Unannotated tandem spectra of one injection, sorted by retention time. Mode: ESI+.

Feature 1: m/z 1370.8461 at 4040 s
1353.3219  100; 1311.3608  68; 1354.2919  66; 1312.3412  51; 1216.3065  50; 1228.5752  44; 770.7087  42; 1101.6707  38; 1242.0159  35; 1289.2970  32; 1169.1013  32; 768.7789  31; 764.5818  30; 555.6005  30; 1255.5410  29; 1335.4768  28; 752.5898  27; 904.9518  26; 1329.7245  25; 1252.3165  21; 797.8226  20; 1087.2227  20

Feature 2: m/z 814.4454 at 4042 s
476.4955  100; 392.3477  53; 796.8083  34; 420.4280  21; 339.3112  18; 423.4813  15; 184.0431  13; 448.4195  12; 795.8439  11; 364.4240  9; 474.4582  6; 437.6518  5; 797.6822  5; 673.8039  5; 395.4571  4; 629.7498  4; 475.5659  4

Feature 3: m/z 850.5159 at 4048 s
791.6613  100; 832.8961  4

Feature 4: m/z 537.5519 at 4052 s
481.6714  100; 520.7300  43; 444.5438  39; 519.9501  34; 281.2983  28; 465.7042  19; 299.2959  14; 163.1262  13; 149.1903  12; 167.0876  11; 153.1281  11; 282.3214  11; 350.4053  11; 480.8423  11; 178.1550  11; 139.0666  10; 195.2332  10; 214.1801  10; 238.2646  9; 209.2006  9; 135.0875  9; 210.2163  9

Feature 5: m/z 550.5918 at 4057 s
532.6603  100; 533.6634  48; 296.3209  26; 294.3009  25; 300.3357  12; 267.2216  6; 354.4161  5

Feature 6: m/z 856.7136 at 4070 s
183.9729  100; 838.9675  14; 838.0910  6; 796.7632  6; 715.8870  5; 771.6799  5; 185.0483  4; 797.8550  4; 798.9212  4

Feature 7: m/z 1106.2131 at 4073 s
553.6387  100; 552.9529  91; 554.4451  28

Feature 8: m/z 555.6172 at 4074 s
297.3354  100; 555.6183  86; 298.3385  65; 536.6060  52; 296.3322  42; 301.3298  12; 537.6092  11; 302.3333  7; 299.3414  6; 300.3264  5; 283.3197  4

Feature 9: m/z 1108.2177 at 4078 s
554.6150  100; 553.6121  73; 555.6176  62; 552.6091  20; 556.6205  14; 297.3350  6; 296.3316  5

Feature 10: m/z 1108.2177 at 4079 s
553.8842  100; 554.6785  89; 555.5618  44; 552.9807  34; 556.5694  4

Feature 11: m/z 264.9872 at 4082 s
222.9770  100; 223.9782  74; 264.9872  31; 224.9790  17; 247.2422  4

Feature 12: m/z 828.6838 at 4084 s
183.9964  100; 810.9284  14; 811.7733  9; 769.7302  5; 687.7413  4

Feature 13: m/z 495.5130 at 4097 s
439.2341  100; 495.5096  53; 477.4782  31; 327.2913  29; 355.4126  28; 383.3367  24; 341.3424  24; 478.4966  24; 299.2566  24; 397.4308  23; 313.3744  22; 411.4865  21; 285.2427  21; 369.4329  18; 440.2551  18; 475.4977  18; 271.2324  15; 257.2456  15; 243.1869  14; 215.1890  11; 229.1848  10; 279.3404  9

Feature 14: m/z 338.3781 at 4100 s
338.3801  100; 321.3030  39; 303.2553  17; 320.2532  15; 296.2662  6; 279.1960  6; 212.2274  4; 198.1623  3; 278.0985  3; 226.2836  3; 177.1844  2; 135.1272  2; 137.0546  2; 268.2580  2; 322.1399  2; 151.0161  2; 167.1366  2; 111.1477  2; 249.1246  2; 163.1259  2; 81.1019  2; 265.2943  2

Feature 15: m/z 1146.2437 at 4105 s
594.6293  100; 552.6671  30; 893.6872  8; 1129.0969  7; 871.8559  6; 1128.1842  6; 487.5317  6; 584.6104  5; 1000.0137  5; 592.6789  5; 1110.0962  5

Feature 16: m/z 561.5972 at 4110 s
543.6594  100; 534.7765  24; 165.1299  15; 544.5672  15; 503.4763  9; 123.0267  9; 477.5582  9; 393.4138  8; 151.1561  8; 491.5726  8; 207.1469  7; 505.7813  7; 525.5654  7; 137.1039  7; 179.1326  7; 501.4540  7; 463.5512  6; 125.0500  6; 365.4254  6; 351.3419  6; 337.4139  6; 295.3690  6

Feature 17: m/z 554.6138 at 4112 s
535.8273  100

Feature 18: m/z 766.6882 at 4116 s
521.5755  100; 467.5182  75; 495.5396  73; 549.6070  72; 493.5626  59; 577.6320  49; 749.7249  21; 523.5800  11

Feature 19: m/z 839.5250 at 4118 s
465.5424  100; 463.5013  94; 780.7342  69; 447.5396  63; 464.5415  60; 445.5304  50; 822.3091  44; 779.7023  41; 792.6616  30; 762.6080  20; 340.0704  17; 341.9672  13; 820.7830  9; 341.0395  7; 629.7055  5; 349.4015  5; 761.6501  5; 630.6234  5; 778.6271  4; 781.7971  4

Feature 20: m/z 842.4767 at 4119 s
825.7833  100; 521.4971  100; 495.4499  39; 597.5181  35; 625.5809  29; 824.9842  15; 569.5873  15; 183.9582  14; 571.5003  10; 392.2553  9; 823.9273  9; 287.1740  9; 807.6531  8; 313.2028  7; 543.4731  7; 575.6171  7; 782.7886  6; 420.3965  4; 451.4554  4

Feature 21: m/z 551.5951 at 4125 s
534.8040  100

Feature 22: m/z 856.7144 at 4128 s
183.9970  100; 839.8138  7; 838.1664  5; 838.9243  5; 771.7790  4

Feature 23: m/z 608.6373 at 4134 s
341.3612  100; 285.2985  95; 284.2951  91; 300.3263  82; 340.3578  79; 356.3892  52; 296.3328  24; 590.6608  21; 352.3936  19; 342.3632  17; 328.3588  11; 286.3008  11; 282.3167  11; 357.3937  11; 496.2685  10; 370.3689  10; 272.2965  8; 301.3261  5; 327.3441  5; 338.3799  5; 298.3082  5

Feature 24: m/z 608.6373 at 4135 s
591.5394  100; 341.3790  18; 284.2501  18; 340.3569  16; 285.2957  15; 300.3097  11; 552.4345  8; 356.4125  8; 590.1376  6

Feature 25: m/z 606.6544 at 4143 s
356.3952  100; 300.2703  71; 588.6610  46; 340.3654  45; 284.2736  40; 589.6703  31; 551.3690  19; 354.3007  7; 312.3381  6; 298.3207  5; 338.3088  4; 548.5725  4

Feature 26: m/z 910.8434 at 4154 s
893.8621  100; 893.1000  87; 852.8159  63; 507.5363  59; 863.7362  39; 479.5497  36; 825.7392  29; 441.3797  29; 820.9512  29; 469.4757  28; 852.1409  27; 611.1379  24; 875.9087  23; 721.6749  21; 536.6806  21; 833.7825  21; 892.0306  20; 850.9236  20; 865.4017  18; 735.8887  18; 791.7697  18; 877.4825  17

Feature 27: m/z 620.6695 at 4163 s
284.3448  100; 603.7867  16; 602.7596  12

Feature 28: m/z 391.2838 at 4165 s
148.9640  100; 279.1133  89; 113.0456  32; 166.9655  22; 261.0248  17; 373.3830  12

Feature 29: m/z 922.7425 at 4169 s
576.6454  100; 905.9126  93; 577.6280  83; 575.6533  39; 651.6523  17; 905.2225  15; 552.8206  14; 623.6686  13; 649.6963  13; 625.6222  11; 601.6393  11; 311.2409  10; 887.8389  10; 312.2617  9; 650.6912  9; 600.7062  9; 648.6910  8; 622.7280  8; 599.6824  7; 313.3002  6; 837.8445  6; 553.7911  5

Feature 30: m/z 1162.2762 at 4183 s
581.7581  100; 581.0159  90; 582.5767  51

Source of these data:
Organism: Homo sapiens
Mass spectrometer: LTQ Orbitrap Velos
This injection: method: lipidomics, positive mode; treatment: icMERS-CoV infection; material: Calu-3 2B4 cells; time: 18 hours
Data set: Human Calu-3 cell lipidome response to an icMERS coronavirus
